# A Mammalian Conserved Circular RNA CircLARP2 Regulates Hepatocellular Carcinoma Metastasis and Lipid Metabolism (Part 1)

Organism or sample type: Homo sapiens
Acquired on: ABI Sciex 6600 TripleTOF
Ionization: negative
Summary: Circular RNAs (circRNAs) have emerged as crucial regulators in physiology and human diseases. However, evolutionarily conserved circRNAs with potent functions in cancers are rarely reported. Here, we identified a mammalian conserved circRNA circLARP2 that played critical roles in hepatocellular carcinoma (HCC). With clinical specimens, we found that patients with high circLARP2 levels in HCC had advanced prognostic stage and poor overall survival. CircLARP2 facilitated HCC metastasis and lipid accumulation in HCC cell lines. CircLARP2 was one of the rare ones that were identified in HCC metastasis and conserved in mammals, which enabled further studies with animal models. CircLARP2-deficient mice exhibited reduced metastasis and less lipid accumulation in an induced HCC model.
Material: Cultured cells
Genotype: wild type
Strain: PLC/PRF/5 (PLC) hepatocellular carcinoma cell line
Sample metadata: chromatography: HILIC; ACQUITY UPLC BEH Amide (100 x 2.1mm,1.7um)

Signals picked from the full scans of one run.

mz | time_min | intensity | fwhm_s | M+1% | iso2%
497.177 | 2.79 | 1.1e3 | 6 | - | -
228.064 | 2.79 | 1.1e3 | 11 | - | -
506.287 | 2.81 | 9.7e3 | 4 | 33 | -
673.532 | 2.81 | 3.5e3 | 6 | - | -
272.070 | 2.81 | 3.0e3 | 7 | - | -
255.111 | 2.81 | 2.3e3 | 6 | - | -
231.080 | 2.81 | 2.2e3 | 6 | - | -
493.112 | 2.81 | 1.7e3 | 8 | 30 | -
301.123 | 2.81 | 1.7e3 | 5 | - | -
182.156 | 2.81 | 1.6e3 | 5 | - | -
449.120 | 2.81 | 1.5e3 | 10 | - | -
231.024 | 2.81 | 1.4e3 | 10 | - | -
405.046 | 2.81 | 1.2e3 | 6 | - | -
259.111 | 2.82 | 2.3e3 | 9 | - | -
564.248 | 2.82 | 2.1e3 | 5 | - | -
226.026 | 2.82 | 1.8e3 | 8 | - | -
526.255 | 2.82 | 1.8e3 | 5 | - | -
504.271 | 2.82 | 1.3e3 | 5 | - | -
249.077 | 2.82 | 1.3e3 | 5 | - | -
163.007 | 2.83 | 5.7e3 | 7 | - | -
395.135 | 2.83 | 4.9e3 | 9 | - | -
255.230 | 2.83 | 2.8e3 | 5 | - | -
845.630 | 2.83 | 2.3e3 | 5 | 56 | -
213.016 | 2.83 | 2.1e3 | 8 | - | -
408.039 | 2.83 | 1.9e3 | 9 | - | -
317.145 | 2.83 | 1.9e3 | 5 | - | -
398.033 | 2.83 | 1.6e3 | 11 | - | -
407.036 | 2.83 | 1.5e3 | 9 | - | -
210.062 | 2.83 | 1.4e3 | 5 | - | -
208.015 | 2.83 | 1.2e3 | 9 | - | -
338.166 | 2.83 | 1.2e3 | 6 | - | -
328.123 | 2.83 | 1.1e3 | 5 | - | -
260.087 | 2.83 | 1.1e3 | 8 | - | -
207.015 | 2.84 | 8.3e3 | 11 | - | -
355.068 | 2.84 | 6.2e3 | 8 | 25 | -
795.640 | 2.84 | 4.0e3 | 5 | 60 | -
224.027 | 2.84 | 4.0e3 | 5 | - | -
250.098 | 2.84 | 3.7e3 | 8 | - | -
555.276 | 2.84 | 3.4e3 | 3 | - | -
480.275 | 2.84 | 3.1e3 | 4 | 32 | -
324.086 | 2.84 | 2.8e3 | 8 | - | -
157.122 | 2.84 | 2.6e3 | 8 | - | -
500.105 | 2.84 | 2.5e3 | 7 | - | -
206.017 | 2.84 | 2.4e3 | 7 | - | -
231.079 | 2.84 | 2.3e3 | 6 | - | -
331.131 | 2.84 | 2.1e3 | 12 | - | -
186.055 | 2.84 | 1.6e3 | 6 | - | -
337.054 | 2.84 | 1.4e3 | 8 | - | -
227.021 | 2.84 | 1.3e3 | 10 | - | -
160.842 | 2.84 | 1.3e3 | 9 | - | -
414.067 | 2.84 | 1.3e3 | 11 | - | -
219.068 | 2.84 | 1.3e3 | 9 | - | -
406.039 | 2.85 | 4.5e3 | 10 | - | -
211.109 | 2.85 | 4.1e3 | 10 | - | -
244.095 | 2.85 | 3.7e3 | 8 | - | -
398.289 | 2.85 | 2.5e3 | 6 | - | -
769.620 | 2.85 | 2.2e3 | 6 | 74 | -
847.645 | 2.85 | 2.1e3 | 8 | - | -
422.131 | 2.85 | 1.8e3 | 7 | 43 | -
819.614 | 2.85 | 1.4e3 | 5 | - | -
353.055 | 2.85 | 1.3e3 | 6 | - | -
308.116 | 2.85 | 1.1e3 | 12 | - | -
797.657 | 2.86 | 3.6e3 | 6 | 57 | -
741.555 | 2.86 | 3.3e3 | 3 | - | -
479.147 | 2.86 | 2.8e3 | 9 | - | -
177.035 | 2.86 | 1.8e3 | 7 | - | -
363.056 | 2.86 | 1.5e3 | 5 | - | -
691.566 | 2.86 | 1.3e3 | 8 | - | -
499.109 | 2.86 | 1.2e3 | 7 | - | -
526.177 | 2.86 | 1.2e3 | 8 | - | -
498.290 | 2.87 | 5.7e3 | 5 | 34 | -
478.261 | 2.87 | 4.1e3 | 3 | - | -
354.072 | 2.87 | 3.2e3 | 7 | - | -
277.090 | 2.87 | 2.2e3 | 6 | - | -
154.061 | 2.87 | 1.9e3 | 7 | - | -
203.110 | 2.87 | 1.8e3 | 7 | - | -
227.200 | 2.87 | 1.5e3 | 3 | - | -
328.999 | 2.87 | 1.4e3 | 10 | - | -
252.100 | 2.87 | 1.4e3 | 8 | - | -
246.092 | 2.87 | 1.4e3 | 8 | - | -
662.536 | 2.87 | 1.1e3 | 3 | - | -
498.284 | 2.89 | 5.3e3 | 4 | - | -
192.051 | 2.89 | 2.6e3 | 6 | - | -
418.307 | 2.89 | 2.4e3 | 4 | - | -
258.917 | 2.89 | 1.8e3 | 8 | - | -
715.571 | 2.90 | 6.1e3 | 4 | 35 | -
861.543 | 2.90 | 5.8e3 | 7 | - | -
763.557 | 2.90 | 4.6e3 | 4 | 45 | 83
385.269 | 2.90 | 2.0e3 | 4 | - | -
766.554 | 2.90 | 2.0e3 | 6 | 61 | -
835.539 | 2.90 | 1.8e3 | 10 | - | -
767.571 | 2.90 | 1.5e3 | 6 | - | -
206.081 | 2.91 | 3.4e3 | 15 | - | -
833.519 | 2.91 | 3.0e3 | 9 | - | -
701.557 | 2.91 | 2.9e3 | 6 | - | -
795.498 | 2.91 | 2.9e3 | 5 | 44 | -
678.466 | 2.91 | 2.5e3 | 4 | - | -
745.509 | 2.91 | 2.4e3 | 8 | 67 | -
759.566 | 2.91 | 2.1e3 | 4 | - | -
751.550 | 2.91 | 1.7e3 | 3 | - | -
